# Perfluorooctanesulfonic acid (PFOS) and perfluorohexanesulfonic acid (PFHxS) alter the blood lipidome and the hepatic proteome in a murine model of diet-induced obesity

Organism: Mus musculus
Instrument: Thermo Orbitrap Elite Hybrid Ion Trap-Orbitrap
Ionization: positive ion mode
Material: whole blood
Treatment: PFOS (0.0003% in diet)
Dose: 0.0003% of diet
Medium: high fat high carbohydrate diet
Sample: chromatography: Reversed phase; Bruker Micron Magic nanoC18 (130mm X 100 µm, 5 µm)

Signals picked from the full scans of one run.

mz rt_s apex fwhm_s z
354.619 2341 1.0e3 40 -
814.630 2341 7.0e2 64 -
520.338 2345 3.8e3 36 -
502.328 2345 2.8e3 40 1
535.969 2345 2.7e3 249 -
383.101 2345 1.6e3 163 -
910.236 2345 9.8e2 23 -
354.806 2348 1.7e3 28 -
354.646 2348 1.1e3 11 -
779.230 2348 8.1e2 93 -
599.114 2350 5.0e3 11 -
355.488 2350 1.3e3 28 -
354.746 2350 1.2e3 16 -
354.694 2350 1.0e3 30 -
355.573 2350 7.6e2 32 -
442.011 2350 7.4e2 22 -
365.135 2351 2.8e3 17 -
521.342 2351 1.1e3 38 -
669.416 2354 2.3e3 11 -
355.339 2354 1.4e3 54 -
400.005 2354 1.1e3 167 -
671.502 2354 7.6e2 42 -
625.391 2356 4.9e3 12 -
783.166 2356 2.4e3 195 -
489.338 2356 2.0e3 11 -
354.639 2356 1.8e3 40 -
432.068 2356 1.6e3 55 -
547.094 2356 1.2e3 163 -
355.455 2356 9.9e2 17 -
354.558 2356 9.2e2 28 -
597.133 2356 9.2e2 98 -
390.277 2356 8.3e2 31 -
445.314 2359 3.2e3 11 -
559.382 2359 2.2e3 13 -
354.611 2359 1.3e3 24 -
409.115 2362 8.8e3 105 -
403.963 2362 7.3e3 246 -
526.328 2362 6.9e3 54 1
401.288 2362 6.1e3 13 -
515.357 2362 2.4e3 11 -
